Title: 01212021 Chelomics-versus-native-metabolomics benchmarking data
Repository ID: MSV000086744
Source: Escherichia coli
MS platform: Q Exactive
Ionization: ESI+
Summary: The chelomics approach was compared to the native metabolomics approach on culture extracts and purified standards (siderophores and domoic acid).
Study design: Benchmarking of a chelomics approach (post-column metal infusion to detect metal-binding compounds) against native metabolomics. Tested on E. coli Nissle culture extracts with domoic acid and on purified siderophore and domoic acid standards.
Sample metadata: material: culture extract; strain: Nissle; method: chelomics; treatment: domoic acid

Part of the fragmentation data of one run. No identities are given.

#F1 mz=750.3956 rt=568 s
75.0264 : 6
91.0575 : 15
105.0735 : 17
119.0892 : 9
133.1045 : 11
147.1201 : 15
175.1515 : 7
213.0069 : 4
214.9860 : 8
225.0434 : 4
229.0015 : 26
239.0590 : 9
254.9634 : 7
255.0545 : 11
257.0325 : 7
267.0911 : 6
283.0303 : 9
307.1581 : 100
312.3481 : 6
312.3796 : 8
325.0764 : 10
367.1245 : 8
409.2054 : 5
411.1844 : 8
467.1974 : 24
495.2255 : 32
511.2566 : 11

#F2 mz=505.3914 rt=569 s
209.0483 : 100
251.0952 : 41
461.3297 : 5
487.3792 : 5
505.3920 : 39

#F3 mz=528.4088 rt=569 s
209.0483 : 100
251.0953 : 37
505.3931 : 22

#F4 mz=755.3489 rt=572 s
78.1019 : 10
78.1056 : 6
80.9707 : 5
312.3208 : 7
312.3894 : 11
421.3292 : 6
666.1292 : 8
755.3512 : 100

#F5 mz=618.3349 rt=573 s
91.0576 : 10
105.0729 : 10
119.0890 : 6
133.1049 : 8
147.1202 : 13
175.1512 : 6
209.0480 : 11
213.0066 : 8
214.9862 : 11
229.0015 : 30
239.0589 : 9
251.0960 : 14
255.0540 : 13
257.0331 : 14
267.0906 : 6
277.1473 : 21
283.0305 : 12
295.1574 : 28
307.1578 : 100
325.0771 : 16
339.0914 : 6
367.1262 : 14
383.1556 : 8
393.1762 : 7
409.2076 : 10
411.1882 : 25
467.1944 : 8
495.2256 : 18

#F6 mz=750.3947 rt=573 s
75.0264 : 7
77.0420 : 8
78.1028 : 5
88.1126 : 5
91.0574 : 15
105.0728 : 17
119.0887 : 6
133.1044 : 10
147.1198 : 12
175.1514 : 7
197.0113 : 5
214.9855 : 9
229.0018 : 28
239.0588 : 7
255.0534 : 8
257.0333 : 13
283.0303 : 6
283.0851 : 4
307.1580 : 100
312.3775 : 5
325.0784 : 9
369.1389 : 5
383.1546 : 5
409.2073 : 6
411.1878 : 12
467.1939 : 11
495.2271 : 35
511.2623 : 8

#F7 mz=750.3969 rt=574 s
78.0986 : 7
87.0630 : 9
88.1124 : 9
91.0575 : 18
105.0730 : 17
119.0892 : 13
133.1046 : 13
147.1200 : 20
175.1514 : 9
213.0069 : 7
214.9862 : 7
225.0451 : 7
229.0018 : 31
239.0593 : 9
241.0379 : 8
254.9636 : 7
255.0542 : 16
257.0335 : 15
268.9792 : 8
283.0318 : 12
307.1577 : 100
312.3595 : 7
325.0784 : 11
367.1272 : 9
411.1877 : 8
467.1967 : 14
495.2250 : 31
511.2567 : 7

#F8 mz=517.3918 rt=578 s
197.0121 : 9
198.9905 : 9
210.9911 : 6
213.0068 : 19
214.9859 : 40
225.0435 : 6
229.0017 : 100
230.9805 : 11
232.9971 : 8
239.0588 : 9
241.0377 : 7
247.0120 : 10
255.0542 : 13
257.0329 : 20
517.3924 : 64

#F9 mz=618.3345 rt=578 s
91.0575 : 10
105.0735 : 13
119.0889 : 6
133.1040 : 7
147.1202 : 10
209.0484 : 13
213.0063 : 7
214.9860 : 15
229.0019 : 35
239.0587 : 11
241.0380 : 6
251.0955 : 19
255.0531 : 13
257.0335 : 15
277.1476 : 19
283.0303 : 10
283.0859 : 7
295.1581 : 33
297.0470 : 7
307.1577 : 100
325.0776 : 17
339.0935 : 8
367.1236 : 13
383.1571 : 12
409.2081 : 10
411.1871 : 22
467.1951 : 7
495.2303 : 17

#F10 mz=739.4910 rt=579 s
209.0474 : 9
229.0012 : 14
307.1585 : 8
339.1762 : 7
391.3958 : 7
517.3913 : 16
531.8790 : 8
699.2837 : 7
739.4943 : 100

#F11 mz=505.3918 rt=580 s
209.0482 : 100
251.0951 : 38
461.3328 : 5
487.3810 : 5
505.3901 : 36

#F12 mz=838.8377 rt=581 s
90.9767 : 29
158.9643 : 44
226.9517 : 100
294.9400 : 4
362.9266 : 22
430.9142 : 19

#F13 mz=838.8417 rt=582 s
90.9768 : 33
158.9644 : 49
226.9518 : 100
294.9389 : 7
312.3760 : 4
362.9270 : 21
430.9149 : 20

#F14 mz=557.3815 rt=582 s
90.9764 : 7
109.1335 : 2
209.0481 : 7
210.0468 : 3
213.9403 : 3
216.9228 : 4
226.9489 : 3
248.8802 : 3
263.3187 : 3
336.9083 : 3
403.3306 : 3
460.5564 : 4
513.9737 : 3
557.3845 : 100

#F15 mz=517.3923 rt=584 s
197.0118 : 13
198.9910 : 8
210.9907 : 5
213.0067 : 24
214.9859 : 45
225.0431 : 8
229.0017 : 100
230.9812 : 13
232.9968 : 7
239.0585 : 12
241.0381 : 9
247.0122 : 9
255.0538 : 14
257.0331 : 21
517.3925 : 73
